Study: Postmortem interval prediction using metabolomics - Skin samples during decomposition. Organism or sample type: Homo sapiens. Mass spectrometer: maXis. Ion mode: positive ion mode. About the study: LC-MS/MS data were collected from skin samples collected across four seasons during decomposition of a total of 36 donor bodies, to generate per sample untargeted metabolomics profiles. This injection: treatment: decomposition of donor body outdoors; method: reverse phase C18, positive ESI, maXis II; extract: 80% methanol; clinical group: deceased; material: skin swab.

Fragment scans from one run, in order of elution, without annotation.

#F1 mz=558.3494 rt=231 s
558.3487 100
556.3354 19
555.3441 27
555.3207 28
542.3265 27
541.3002 25
539.2151 19
354.1833 17
349.1846 20
348.2104 26
303.1844 23
233.0762 25
215.1284 66
209.1232 17
196.1233 18
167.1107 19
116.1162 17
115.0164 18

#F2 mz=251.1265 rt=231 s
251.1292 100
241.0715 15
235.0829 20
232.1280 22
191.1446 19
159.1129 19
136.1269 9

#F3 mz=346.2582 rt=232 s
344.2510 65
328.1877 40
311.2188 100
309.2022 30
293.2099 82
275.1904 46
268.1985 28
262.1846 27
218.1382 28
214.1373 42
189.1191 26
188.1437 26
172.1273 31
171.0972 26
148.1265 39
146.1137 62
141.1070 32
105.0359 29

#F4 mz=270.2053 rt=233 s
270.2032 100
234.1414 10
229.2011 7
228.2687 7
225.1986 12
225.1211 7
224.1635 7
205.1004 8
202.1489 8
199.1611 7
198.1923 10
198.1662 7
195.0968 7
190.1330 7
153.0506 8
126.1308 10
110.0992 7
105.0628 8

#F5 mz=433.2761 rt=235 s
431.3202 27
415.2578 25
415.2134 27
414.2966 26
414.2278 67
320.1458 39
254.2083 25
240.1924 33
236.1738 34
217.1454 100
214.1230 42
200.1891 26
189.1505 28
189.1117 35
179.1430 29
172.1075 27
130.1041 25
109.0966 24

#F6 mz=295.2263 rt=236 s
293.2220 14
278.2388 13
277.2209 100
276.1749 19
234.1536 13
213.1126 15
212.0360 12
209.1127 18
195.1038 11
190.1555 14
189.1210 11
179.1495 16
171.1193 12
165.1314 20
151.1095 20
149.0538 11
109.0872 11
95.0827 11

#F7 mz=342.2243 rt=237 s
342.2237 100
340.1820 1
325.1819 1
307.1847 1
261.1004 1
228.1757 1
223.1332 1
207.1024 1
204.1220 1
193.1317 1
173.0817 1
171.0795 1
170.0707 1
164.0778 1
163.0748 11
163.0222 1
105.0354 1
95.0762 1

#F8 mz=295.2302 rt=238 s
293.2354 40
277.2143 100
275.1995 30
259.2177 15
251.1675 18
249.2215 22
249.1915 19
237.1568 17
207.1311 16
173.1270 20
171.0877 15
165.1285 19
161.1303 35
151.1289 16
139.1073 19
115.0968 16
110.9566 17
95.0858 37

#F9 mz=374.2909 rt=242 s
374.2924 100
372.2802 12
372.2430 5
372.2135 4
355.2125 5
338.1714 4
321.2588 5
274.1486 4
247.2082 5
239.1578 9
203.1324 5
201.1493 7
201.1197 5
183.1366 5
181.0878 6
171.0787 4
160.1364 9
95.0881 4

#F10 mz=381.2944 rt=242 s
379.2356 48
365.2731 14
365.2045 11
364.2642 100
364.2084 22
363.2424 10
295.2029 12
238.1702 10
212.1213 13
195.1091 13
180.1065 10
170.1542 97
167.1210 10
167.0678 13
164.1052 10
139.0457 10
125.0961 11
89.0578 10

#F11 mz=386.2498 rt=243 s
386.2495 100
384.2537 16
370.2587 10
367.2235 11
351.2621 10
295.2322 12
269.1788 13
267.1739 9
267.0812 11
265.1654 9
214.1402 12
213.1104 9
198.1513 9
171.1072 10
165.1275 12
130.1165 10
121.0994 10
97.0591 9

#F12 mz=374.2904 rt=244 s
374.2890 100
372.2281 36
356.2454 24
355.1721 18
355.1341 21
338.1916 14
295.0856 12
239.1684 14
230.1996 13
226.1005 20
196.1339 12
184.0908 12
160.1291 15
159.0975 12
149.0606 19
147.0625 21
145.1066 12
129.0617 14

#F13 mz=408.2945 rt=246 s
408.2950 35
406.3033 7
373.2188 5
333.2869 5
283.1668 5
282.1923 7
237.1643 7
220.1347 5
216.1193 6
207.0826 5
191.1106 5
171.1528 11
170.1554 100
168.0882 5
162.0494 5
157.0985 5
131.0880 5
119.0901 5

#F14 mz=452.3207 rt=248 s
452.3184 51
450.3086 5
450.2583 2
449.2789 2
437.3068 3
337.2662 2
326.1670 2
305.2257 2
262.0945 3
261.2048 2
173.1233 3
171.1543 11
170.1530 100
170.0975 2
164.0760 2
163.0734 2
123.0550 2
119.0847 2

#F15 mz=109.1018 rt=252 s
109.5425 2
109.2061 2
109.1312 3
109.1018 100
109.0666 15

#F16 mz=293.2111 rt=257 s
291.2021 24
277.2079 52
276.1938 32
275.1956 100
274.1928 21
273.1776 42
259.2079 28
258.1830 27
215.1828 20
163.1129 20
159.1229 42
151.1101 25
125.0990 40
122.0952 21
105.0727 21
99.0816 34
95.0510 20
91.0588 32

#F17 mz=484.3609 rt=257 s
484.3597 100
482.3481 88
481.3287 7
466.3319 8
464.3365 6
312.2552 8
310.2408 6
298.2361 8
296.2276 10
295.2257 23
294.2420 11
294.2119 5
293.2092 6
280.2225 9
278.2054 7
211.1348 11
172.1324 19
172.1021 7

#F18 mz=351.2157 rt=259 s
351.2120 100
349.1970 26
332.2493 3
332.1908 8
280.1725 4
275.1247 4
254.1233 4
252.1656 3
209.1435 3
203.0941 4
202.0860 4
177.0798 6
174.1271 3
173.1245 6
147.1220 3
137.0622 4
126.0872 3
96.0844 4

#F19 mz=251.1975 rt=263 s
251.1974 100
233.1909 37
233.1209 18
232.1956 37
222.1988 26
222.1456 23
216.1841 18
215.1812 21
205.1970 36
189.1369 23
177.1317 19
162.0851 19
149.0935 20
139.1019 33
135.1126 28
113.0938 45
95.0820 30
95.0679 23

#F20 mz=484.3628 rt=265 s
484.3596 100
482.3397 29
482.2885 12
482.2428 8
481.3562 8
364.1783 6
356.2382 10
353.2592 5
312.2480 5
312.2025 4
310.2674 11
310.2224 5
309.1277 5
295.2214 10
295.1902 6
293.1982 7
184.1311 6
172.1298 11

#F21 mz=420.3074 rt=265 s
420.3046 100
418.2815 26
403.3153 10
403.2787 15
402.2469 8
401.2525 12
385.2195 9
369.2185 8
331.2040 9
286.1417 8
261.1127 13
229.1474 9
221.0920 9
198.1202 7
141.0958 10
133.0316 8
113.0576 8
97.0829 9

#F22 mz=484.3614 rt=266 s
484.3613 100
482.3394 5
467.3491 2
466.3463 7
357.2391 3
356.2445 18
355.2657 3
354.2649 7
338.2344 8
320.2202 5
312.2524 3
298.2331 2
296.2334 4
295.2261 19
277.2158 2
200.1599 2
184.1314 3
172.1354 12

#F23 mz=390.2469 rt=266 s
390.2504 100
388.2806 9
376.2171 5
374.2331 6
277.1370 5
255.1444 6
254.1428 8
240.1482 6
236.1270 5
179.1103 5
173.1118 8
148.0489 5
143.1068 7
130.0490 13
125.0942 6
118.0504 48
102.0516 11
100.0415 11

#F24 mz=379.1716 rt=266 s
377.2275 78
377.1931 41
359.1873 51
344.2231 42
335.1877 100
335.1364 64
319.1577 41
305.1262 47
268.1140 43
254.1079 59
236.0892 46
218.1284 67
188.9193 53
168.0628 51
140.0429 41
110.0997 47
99.0392 51
98.9847 65

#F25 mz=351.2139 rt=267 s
351.2114 100
349.2927 4
349.1889 15
333.2190 4
333.1790 4
304.2253 4
254.1846 5
246.0988 3
242.0646 5
241.1899 4
237.0894 4
199.1054 6
181.0912 5
174.1302 3
157.0920 3
105.0713 5
102.0298 4
95.0243 4

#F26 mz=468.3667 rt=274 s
468.3640 100
466.3456 12
466.2418 5
466.1934 6
465.3157 4
449.2914 4
355.2575 5
354.2481 5
340.2498 5
309.1937 6
294.2178 6
284.2440 4
261.1148 11
200.1620 6
186.1522 5
172.1318 7
168.1389 6
152.0861 4

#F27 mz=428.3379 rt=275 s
426.3600 69
426.3322 76
426.2830 67
408.2612 89
393.2569 95
359.1774 100
292.2234 68
258.1817 66
227.1282 75
226.2216 98
189.1214 77
183.1323 66
179.1362 65
168.0978 84
164.0858 71
130.1251 74
121.1032 82
97.0274 65

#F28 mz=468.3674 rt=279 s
468.3669 100
466.3523 10
466.3168 9
340.2459 19
309.2111 4
297.2211 4
296.2179 4
293.2101 5
277.2101 4
261.1127 6
233.0833 4
186.1472 5
173.1414 4
172.1317 28
168.1394 5
154.1232 3
142.1573 4
125.0920 5

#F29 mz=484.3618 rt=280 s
484.3677 100
482.3510 44
482.2399 24
481.3227 23
469.2878 19
466.3372 30
449.2864 15
356.2477 20
295.2238 19
277.1764 15
261.1135 30
225.1909 20
208.1202 16
172.1312 19
170.0808 17
149.0932 15
149.0594 17
144.0593 15

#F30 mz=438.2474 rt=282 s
438.2426 100
436.3165 97
436.2646 48
422.2377 29
421.3530 36
420.2294 31
418.3315 34
418.2550 33
392.2489 72
369.1859 31
351.1824 29
309.1739 36
293.2064 53
291.1924 48
273.1676 29
151.1161 31
148.0621 33
133.0842 34

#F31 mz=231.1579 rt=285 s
231.1610 100
198.1477 63
198.0126 59
171.1423 100
139.1028 67
131.0499 76
97.0968 80

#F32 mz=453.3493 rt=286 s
451.3212 16
437.3282 29
437.2672 8
436.3231 100
435.2607 9
416.2467 7
294.2099 6
277.2126 11
241.1637 6
236.2393 6
233.0712 10
225.1163 7
203.1488 7
199.1874 14
198.1844 96
198.1393 10
163.1128 7
161.0659 7

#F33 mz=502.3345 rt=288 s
502.3402 100
500.3566 26
500.3131 31
500.2626 17
485.3185 9
473.3371 9
467.3014 9
315.2352 10
315.1553 10
293.2043 12
268.2280 11
261.0864 11
245.1385 9
211.1308 11
208.1201 9
189.1116 11
173.1119 12
153.0866 10

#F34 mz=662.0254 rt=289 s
662.0253 100
660.4585 3
660.4173 4
660.3854 4
659.4930 3
659.4007 3
658.4190 3
353.2429 2
353.1984 3
349.1973 11
347.1808 5
347.1544 2
337.1620 3
337.1009 11
335.2250 3
333.2112 3
173.0285 3
100.1122 5

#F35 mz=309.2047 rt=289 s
309.2016 53
307.1855 12
293.2111 33
292.2045 21
291.1932 100
289.1829 24
275.2030 18
273.1845 33
249.1872 11
245.1528 9
211.1111 13
207.1268 13
193.1332 13
193.1201 13
177.1241 9
175.1050 12
155.0947 14
135.1172 14

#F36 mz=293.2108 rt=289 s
291.2003 46
277.2156 100
277.2040 85
276.2019 48
276.1682 42
275.1938 95
251.1623 35
233.1517 29
217.1434 33
171.1429 60
161.1294 32
149.1006 30
147.1168 27
137.0958 43
133.1011 34
121.0939 32
95.0516 33
91.0525 52

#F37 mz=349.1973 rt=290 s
349.1933 100
347.1762 15
346.2504 8
333.2931 14
314.2550 8
308.2025 13
279.2174 15
277.2238 10
251.1885 7
217.1272 10
205.1173 8
198.1827 10
180.0082 8
171.1236 8
161.1254 8
157.0475 11
151.0954 8
151.0399 10

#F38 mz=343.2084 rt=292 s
343.2079 100
341.2164 2
325.2129 4
324.2214 4
306.2086 2
293.2211 2
279.1923 2
270.1342 1
263.2003 2
196.1318 2
185.1170 2
170.1200 3
164.0789 5
163.0761 34
120.0920 1
107.0569 2
105.0275 4
95.0850 3

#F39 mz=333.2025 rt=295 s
333.2005 100
331.1870 5
318.1890 4
297.2385 13
279.2304 22
275.2039 4
261.2153 4
209.1291 4
149.0604 74
149.0181 10
133.1064 4
119.0838 5
111.0792 5
107.0875 6
105.0351 9
95.0818 5
93.0647 4
85.0586 4

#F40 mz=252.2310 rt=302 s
252.2289 100
236.2023 13
235.1984 48
217.1989 25
217.1749 22
193.1947 8
189.1514 11
182.1533 8
165.1240 10
163.1096 7
153.0941 8
149.1148 7
137.1258 8
121.0970 18
111.0703 8
96.0756 7
95.0843 27
83.0808 14

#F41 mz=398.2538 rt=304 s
396.3510 32
396.2729 25
396.2417 23
380.2459 17
261.1839 13
251.2054 22
225.1642 18
205.1928 17
177.1176 13
174.0734 12
171.1374 100
171.1126 21
165.0910 12
148.0596 12
146.0778 13
130.0497 15
125.0880 12
106.0623 12

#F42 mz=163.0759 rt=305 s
163.0748 100
105.0359 39

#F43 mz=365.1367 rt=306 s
365.1337 100
363.3169 3
363.2440 8
363.1985 8
350.2315 5
347.2070 3
275.1985 9
242.2258 4
231.0944 4
223.0661 4
212.1395 4
194.0778 5
191.1180 3
184.1048 3
184.0741 4
167.1327 3
116.0717 4
111.0909 6

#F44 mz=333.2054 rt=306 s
333.2010 51
317.2958 11
314.2079 10
279.2211 21
278.2181 26
277.2202 9
277.1952 10
257.1334 8
225.0968 8
221.2006 7
171.1059 11
168.1132 9
151.1026 7
150.0651 25
149.0603 100
149.0285 19
143.0870 7
105.0356 7

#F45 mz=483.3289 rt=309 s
481.3437 10
481.2826 11
365.2277 13
296.2316 19
295.2248 91
293.2153 21
278.2238 19
277.2168 60
213.1499 21
195.1356 22
190.1092 19
189.1119 100
179.1417 12
177.1303 9
171.1031 21
151.1116 12
125.0917 16
99.0791 9

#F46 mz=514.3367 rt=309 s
514.3347 50
512.3744 35
512.3326 38
498.3753 15
431.7284 24
344.2504 18
343.2338 39
343.1992 14
342.2252 100
342.1820 30
326.2242 17
324.2267 26
295.2266 18
291.1866 14
277.2109 15
187.1007 19
172.1344 47
171.1365 18

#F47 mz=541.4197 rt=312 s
541.4193 100
539.4092 7
539.3318 14
335.2199 4
331.1861 8
294.2204 4
293.2129 8
277.2160 4
260.1293 4
245.1352 4
228.1361 4
215.1444 5
171.1444 4
148.0629 4
130.1246 13
130.0466 6
102.0607 5
95.0878 5

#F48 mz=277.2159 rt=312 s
277.2178 100
258.1421 14
233.2312 16
209.1554 13
187.1083 9
177.0694 14
175.1325 11
163.1513 11
161.1247 16
161.0972 12
151.1083 13
145.0725 9
133.1000 12
120.0821 10
110.1092 10
107.0860 16
93.0697 9
81.0612 9

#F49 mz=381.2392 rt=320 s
379.3194 10
379.2133 8
365.2467 8
363.2548 8
363.2178 9
355.2805 7
345.2111 15
338.1330 8
266.2611 30
265.2527 100
265.1942 7
243.2138 7
192.1373 7
147.1011 8
121.1002 7
98.9841 62
98.9515 9
83.0665 7

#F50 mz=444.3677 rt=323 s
444.3678 100
442.3173 35
442.2531 11
428.2269 2
426.2649 4
424.3102 2
411.2777 3
406.2658 2
367.2575 4
295.2151 2
278.2203 3
269.1802 3
265.2519 4
196.1524 2
168.1451 3
148.0554 3
125.0966 3
97.1079 2

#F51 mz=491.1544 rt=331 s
489.3531 22
489.3068 25
489.2736 47
488.3212 38
351.1824 18
334.1544 20
281.2227 17
240.1985 17
233.0690 20
229.1341 17
212.1478 24
211.1435 100
211.0847 18
209.1276 21
193.1333 96
160.9914 21
143.0979 23
100.0777 17

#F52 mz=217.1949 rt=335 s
215.0114 35
201.1651 44
189.0604 52
183.0940 41
175.1454 90
161.1333 47
147.1175 62
133.1050 56
133.0920 60
123.1198 77
121.0929 74
119.0725 73
105.0647 45
105.0320 100
91.0550 56

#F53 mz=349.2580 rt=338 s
347.1842 11
331.1028 8
329.2507 9
321.1339 10
275.1922 8
227.1544 8
200.1700 14
199.1674 100
173.0919 9
170.1204 8
165.0532 13
153.1323 8
149.0540 10
123.1131 8
122.9961 8
111.1129 7
98.0675 9
93.0678 8

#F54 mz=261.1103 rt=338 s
261.1106 100
245.2237 9
243.1443 5
232.9175 10
224.1596 9
219.0500 9
214.0188 11
207.1003 7
206.1542 9
199.1811 12
197.1950 8
183.1624 11
164.1030 9
147.1171 4
99.0804 12
95.0912 11

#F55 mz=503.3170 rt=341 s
503.3213 100
501.2782 12
500.3713 12
487.4236 11
487.3170 10
469.3955 18
389.3274 11
377.3410 14
343.2624 14
293.2102 15
291.2000 11
280.2233 11
277.2132 20
233.0800 25
196.1157 10
175.1546 12
163.0718 12
147.1028 12

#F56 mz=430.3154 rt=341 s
428.3796 10
428.3132 17
413.3027 21
412.2991 100
411.2983 19
410.2907 25
410.2489 14
394.2694 11
393.2625 12
383.2878 10
264.2367 9
245.2367 9
167.0749 12
149.0612 18
148.0576 42
141.0931 9
130.0485 24
99.0696 10

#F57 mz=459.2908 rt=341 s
459.2844 100
441.3123 27
387.0802 24
333.2069 28
307.1762 23
293.1573 23
282.2134 21
244.1567 22
233.2170 21
227.1291 22
213.1197 28
207.1476 30
181.0476 25
167.1061 21
161.1264 25
151.1033 29
137.0937 21
115.0706 21

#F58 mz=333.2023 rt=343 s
333.2014 100
331.2128 7
331.1830 3
315.1280 3
294.2052 3
279.2322 4
271.2698 3
261.2079 3
259.1539 3
249.1761 3
179.1408 5
150.0637 13
149.0591 73
149.0162 3
147.1054 3
139.1131 4
135.0925 3
105.0356 5

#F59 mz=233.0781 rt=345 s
233.0753 100
216.1877 3
215.1753 4
205.1180 9
204.1176 3
187.1497 4
163.1032 6
159.1105 3
136.1194 5
135.1203 9
131.0825 2
121.0987 7
109.0942 4
102.0277 2
101.0263 3

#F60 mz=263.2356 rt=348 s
259.1220 22
245.9087 29
245.2296 100
229.0677 22
227.0630 35
185.1203 24
175.1415 33
168.9981 43
165.1618 29
151.1382 23
137.1320 19
137.0963 27
127.1073 29
123.1165 34
121.1052 30
113.1275 34
108.0725 25
87.0441 29
